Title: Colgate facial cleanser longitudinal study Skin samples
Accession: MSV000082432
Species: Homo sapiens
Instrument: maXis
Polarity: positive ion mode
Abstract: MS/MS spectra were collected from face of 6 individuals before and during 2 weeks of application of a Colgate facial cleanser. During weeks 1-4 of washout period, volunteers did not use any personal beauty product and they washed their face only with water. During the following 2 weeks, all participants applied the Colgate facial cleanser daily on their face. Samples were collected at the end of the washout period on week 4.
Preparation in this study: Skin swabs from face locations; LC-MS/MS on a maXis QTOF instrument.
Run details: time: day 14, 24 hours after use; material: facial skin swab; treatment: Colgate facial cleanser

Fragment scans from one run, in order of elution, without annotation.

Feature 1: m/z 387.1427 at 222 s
-----
mz[101.0615] = 53.1
mz[117.0906] = 58.8
mz[171.0874] = 53.7
mz[181.0509] = 52.6
mz[191.0699] = 55.4
mz[195.0695] = 67.2
mz[204.0892] = 52.0
mz[211.1363] = 67.2
mz[305.0865] = 59.3
mz[319.1077] = 53.1
mz[337.1116] = 100.0
mz[351.1241] = 93.2
mz[351.2296] = 56.5
mz[369.1442] = 78.0
-----

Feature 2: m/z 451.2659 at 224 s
-----
mz[123.0784] = 5.6
mz[145.1210] = 5.6
mz[181.0646] = 9.7
mz[191.1093] = 5.7
mz[227.1211] = 8.0
mz[291.1888] = 5.8
mz[351.1814] = 6.1
mz[393.2241] = 6.0
mz[415.2415] = 5.8
mz[433.2598] = 6.6
mz[434.2986] = 6.6
mz[435.2567] = 6.0
mz[449.2552] = 22.8
mz[451.2665] = 100.0
-----

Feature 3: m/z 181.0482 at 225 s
-----
mz[85.0266] = 12.2
mz[108.0167] = 18.0
mz[122.0585] = 4.7
mz[125.0593] = 24.1
mz[153.0519] = 11.1
mz[154.0515] = 14.1
mz[156.0899] = 5.0
mz[181.0494] = 100.0
-----

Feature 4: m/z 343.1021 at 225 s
-----
mz[99.0426] = 17.4
mz[125.1022] = 15.1
mz[155.1078] = 19.2
mz[163.0757] = 87.4
mz[167.1080] = 23.1
mz[181.0508] = 100.0
mz[182.0533] = 16.0
mz[196.1180] = 19.0
mz[227.1646] = 19.4
mz[236.0853] = 17.8
mz[265.0810] = 18.5
mz[305.2175] = 26.1
mz[309.2033] = 20.8
mz[325.1999] = 33.4
-----

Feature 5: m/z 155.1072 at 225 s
-----
mz[95.0485] = 12.4
mz[95.0836] = 15.0
mz[108.9660] = 13.4
mz[109.0972] = 14.2
mz[109.8632] = 3.6
mz[111.0763] = 3.2
mz[137.0957] = 10.2
mz[155.1082] = 100.0
-----

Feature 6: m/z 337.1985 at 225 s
-----
mz[109.1006] = 57.6
mz[123.1147] = 31.5
mz[151.1026] = 38.6
mz[197.0891] = 42.9
mz[197.1629] = 38.6
mz[211.1425] = 40.2
mz[244.0955] = 35.9
mz[251.1039] = 34.8
mz[293.2307] = 30.4
mz[301.1817] = 73.4
mz[318.2161] = 31.0
mz[319.2345] = 39.1
mz[335.1773] = 100.0
mz[335.2289] = 38.6
-----

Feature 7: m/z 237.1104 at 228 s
-----
mz[161.1019] = 13.0
mz[162.0909] = 6.3
mz[175.0878] = 8.6
mz[181.0326] = 4.0
mz[184.1195] = 9.6
mz[186.0701] = 10.5
mz[219.1759] = 11.3
mz[219.2169] = 6.1
mz[221.1129] = 14.7
mz[237.1123] = 100.0
-----

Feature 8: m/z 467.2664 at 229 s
-----
mz[123.0781] = 11.1
mz[161.0662] = 12.3
mz[162.0744] = 19.4
mz[163.0703] = 11.8
mz[181.0845] = 13.8
mz[225.1439] = 13.8
mz[233.1593] = 12.0
mz[259.0400] = 11.6
mz[273.1155] = 11.6
mz[435.2647] = 14.6
mz[448.2258] = 11.8
mz[449.2651] = 19.5
mz[465.2603] = 34.8
mz[467.2727] = 100.0
-----

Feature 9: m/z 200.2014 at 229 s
-----
mz[95.0834] = 10.3
mz[113.0961] = 13.5
mz[135.0945] = 9.5
mz[181.1203] = 9.0
mz[183.1019] = 14.3
mz[184.1268] = 3.7
mz[200.2030] = 100.0
-----

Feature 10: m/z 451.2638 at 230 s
-----
mz[167.0713] = 8.6
mz[191.1117] = 8.1
mz[209.0902] = 6.9
mz[213.0908] = 5.7
mz[223.1330] = 6.5
mz[239.1519] = 5.8
mz[335.1877] = 12.6
mz[376.1882] = 5.9
mz[385.1415] = 7.6
mz[393.2267] = 6.2
mz[432.2624] = 7.6
mz[433.2594] = 6.3
mz[449.2472] = 38.6
mz[451.2664] = 100.0
-----

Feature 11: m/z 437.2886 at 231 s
-----
mz[109.1035] = 6.4
mz[157.1041] = 5.4
mz[183.1023] = 6.2
mz[193.1362] = 5.4
mz[239.0887] = 6.3
mz[264.1685] = 6.8
mz[271.0984] = 5.7
mz[283.0599] = 5.5
mz[343.0900] = 6.0
mz[377.2126] = 5.6
mz[419.2767] = 9.9
mz[421.2681] = 9.5
mz[435.2689] = 42.7
mz[437.2860] = 100.0
-----

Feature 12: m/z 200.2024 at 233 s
-----
mz[125.0634] = 17.2
mz[137.1032] = 25.3
mz[173.1161] = 12.5
mz[183.1441] = 14.6
mz[200.2033] = 100.0
-----

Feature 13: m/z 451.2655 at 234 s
-----
mz[101.0628] = 18.1
mz[167.0743] = 17.2
mz[225.0908] = 13.8
mz[249.1148] = 13.7
mz[251.1283] = 12.7
mz[251.1620] = 22.1
mz[269.0808] = 12.7
mz[291.1942] = 12.9
mz[373.2457] = 12.7
mz[393.2207] = 20.3
mz[417.2550] = 15.7
mz[433.2228] = 18.3
mz[449.2589] = 28.6
mz[451.2645] = 100.0
-----

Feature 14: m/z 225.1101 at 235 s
-----
mz[92.9822] = 7.8
mz[96.0915] = 33.0
mz[107.0893] = 25.7
mz[109.1031] = 27.0
mz[151.1486] = 20.9
mz[165.0256] = 19.6
mz[182.0799] = 20.0
mz[185.1023] = 20.9
mz[225.1132] = 100.0
-----

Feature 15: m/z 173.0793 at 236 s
-----
mz[111.0763] = 8.6
mz[123.1137] = 4.8
mz[133.9273] = 11.0
mz[173.0784] = 100.0
-----

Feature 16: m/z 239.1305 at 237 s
-----
mz[99.0807] = 6.9
mz[105.0351] = 22.8
mz[121.1018] = 2.9
mz[133.0876] = 3.3
mz[139.0717] = 3.3
mz[163.0760] = 100.0
mz[164.0836] = 15.0
mz[164.1536] = 4.5
mz[169.0548] = 4.2
mz[181.1161] = 4.3
mz[193.1644] = 4.7
mz[200.2021] = 6.1
mz[239.1303] = 3.3
-----

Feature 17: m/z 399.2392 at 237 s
-----
mz[100.0871] = 19.2
mz[135.0792] = 16.5
mz[157.1028] = 17.0
mz[173.1377] = 21.2
mz[177.0532] = 16.5
mz[197.1206] = 17.0
mz[209.0808] = 17.8
mz[240.1583] = 19.9
mz[265.1867] = 22.4
mz[344.2340] = 20.4
mz[358.2212] = 17.3
mz[362.2816] = 26.5
mz[397.2432] = 16.8
mz[399.2340] = 100.0
-----

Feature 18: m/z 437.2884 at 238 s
-----
mz[99.0433] = 7.2
mz[159.1150] = 4.9
mz[161.0660] = 4.8
mz[188.0765] = 4.1
mz[207.0435] = 4.7
mz[241.1376] = 4.4
mz[249.1399] = 4.0
mz[331.2357] = 4.1
mz[418.2606] = 6.4
mz[419.2777] = 5.6
mz[435.1956] = 5.7
mz[435.2313] = 28.5
mz[435.2631] = 19.5
mz[437.2941] = 100.0
-----

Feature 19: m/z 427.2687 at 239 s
-----
mz[183.1222] = 6.1
mz[191.1085] = 6.7
mz[209.1587] = 6.2
mz[213.1090] = 7.1
mz[221.1540] = 6.5
mz[245.0328] = 7.6
mz[247.0848] = 7.5
mz[294.1131] = 6.7
mz[297.1404] = 7.9
mz[319.0696] = 7.2
mz[379.2142] = 6.6
mz[391.2243] = 8.5
mz[425.2727] = 10.6
mz[427.2686] = 100.0
-----

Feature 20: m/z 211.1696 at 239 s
-----
mz[99.0402] = 24.0
mz[135.1183] = 100.0
mz[136.1154] = 29.1
mz[149.0611] = 73.8
mz[150.0621] = 38.0
mz[152.1184] = 24.6
mz[153.0935] = 29.1
mz[155.1404] = 28.5
mz[162.0107] = 26.3
mz[176.1564] = 24.6
mz[193.1243] = 69.9
mz[194.1672] = 35.2
mz[195.1098] = 24.6
mz[211.1666] = 73.8
-----

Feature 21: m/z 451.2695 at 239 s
-----
mz[99.0423] = 8.0
mz[225.1088] = 9.9
mz[253.1202] = 7.0
mz[261.1168] = 7.2
mz[271.0926] = 6.8
mz[275.1634] = 8.3
mz[277.0880] = 6.8
mz[309.1646] = 8.4
mz[319.2008] = 7.0
mz[393.2308] = 9.9
mz[394.2354] = 12.2
mz[433.2641] = 12.8
mz[449.2531] = 41.4
mz[451.2671] = 100.0
-----

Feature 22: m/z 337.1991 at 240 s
-----
mz[109.0594] = 4.0
mz[117.0781] = 4.8
mz[121.0668] = 5.1
mz[165.0942] = 6.4
mz[173.1421] = 4.1
mz[227.1288] = 5.0
mz[231.1770] = 4.4
mz[245.1190] = 5.5
mz[285.1530] = 5.0
mz[319.2208] = 5.1
mz[321.1653] = 4.5
mz[335.1676] = 6.0
mz[335.2098] = 8.0
mz[337.1977] = 100.0
-----

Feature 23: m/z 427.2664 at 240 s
-----
mz[95.0542] = 19.6
mz[97.0650] = 19.4
mz[109.0651] = 29.7
mz[111.0792] = 48.5
mz[151.0775] = 24.1
mz[164.1172] = 23.1
mz[170.1208] = 19.6
mz[177.0492] = 28.4
mz[187.0736] = 20.2
mz[208.1343] = 19.6
mz[391.2491] = 33.2
mz[409.2738] = 24.9
mz[425.2256] = 20.2
mz[427.2696] = 100.0
-----

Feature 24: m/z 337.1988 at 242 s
-----
mz[95.0493] = 6.7
mz[151.0367] = 6.0
mz[158.1035] = 5.9
mz[167.1092] = 7.8
mz[169.0770] = 4.9
mz[181.0824] = 4.5
mz[209.1286] = 4.7
mz[209.1638] = 6.2
mz[261.0287] = 7.5
mz[279.2451] = 6.5
mz[301.1773] = 4.6
mz[319.1843] = 11.2
mz[335.2185] = 7.7
mz[337.2007] = 100.0
-----

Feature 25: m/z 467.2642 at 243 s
-----
mz[165.1263] = 10.2
mz[199.1562] = 10.6
mz[251.1178] = 23.4
mz[265.1406] = 12.4
mz[291.1765] = 17.1
mz[293.1402] = 30.6
mz[309.1722] = 9.4
mz[323.1527] = 14.2
mz[333.0955] = 9.2
mz[358.1342] = 10.2
mz[449.2600] = 19.4
mz[465.2358] = 27.4
mz[465.2747] = 23.5
mz[467.2691] = 100.0
-----

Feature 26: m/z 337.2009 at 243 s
-----
mz[93.0696] = 12.9
mz[105.0304] = 13.1
mz[141.0513] = 15.1
mz[202.0915] = 9.4
mz[217.1503] = 15.3
mz[233.1689] = 10.5
mz[241.0804] = 15.8
mz[248.9801] = 12.7
mz[251.1575] = 9.6
mz[278.1439] = 17.9
mz[317.1415] = 11.4
mz[319.1827] = 16.6
mz[335.1887] = 24.7
mz[337.1996] = 100.0
-----

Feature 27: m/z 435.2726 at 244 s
-----
mz[141.0544] = 3.6
mz[171.1025] = 3.7
mz[227.1289] = 7.7
mz[229.1320] = 4.4
mz[231.1158] = 4.8
mz[239.1332] = 3.9
mz[246.1417] = 4.0
mz[292.1082] = 4.5
mz[401.2163] = 11.5
mz[417.2246] = 4.4
mz[417.2601] = 3.7
mz[433.2179] = 7.3
mz[433.2560] = 15.6
mz[435.2700] = 100.0
-----

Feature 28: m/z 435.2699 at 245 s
-----
mz[123.0834] = 4.1
mz[161.1005] = 3.4
mz[207.0730] = 4.0
mz[307.2010] = 3.4
mz[319.1586] = 4.3
mz[349.1313] = 3.5
mz[377.2296] = 3.4
mz[399.2100] = 3.4
mz[402.2293] = 3.5
mz[417.2159] = 3.5
mz[433.1996] = 6.7
mz[433.2553] = 15.2
mz[433.2890] = 7.7
mz[435.2759] = 100.0
-----

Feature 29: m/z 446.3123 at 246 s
-----
mz[99.0450] = 84.0
mz[123.0784] = 54.0
mz[125.1013] = 57.3
mz[127.1157] = 60.6
mz[180.1072] = 54.7
mz[235.1391] = 56.0
mz[261.1183] = 64.0
mz[293.1403] = 77.3
mz[311.1858] = 58.0
mz[393.2654] = 87.4
mz[410.2052] = 52.0
mz[411.2836] = 74.0
mz[412.2892] = 100.0
mz[443.2805] = 56.7
-----

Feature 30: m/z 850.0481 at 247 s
-----
mz[119.0829] = 6.7
mz[167.0667] = 7.5
mz[168.0674] = 8.5
mz[177.0520] = 8.2
mz[193.0867] = 7.1
mz[207.0660] = 10.1
mz[225.1239] = 9.7
mz[385.1319] = 7.7
mz[427.2253] = 10.6
mz[441.2020] = 9.0
mz[675.9705] = 15.4
mz[807.9922] = 100.0
mz[809.0018] = 17.5
mz[850.0374] = 33.1
-----
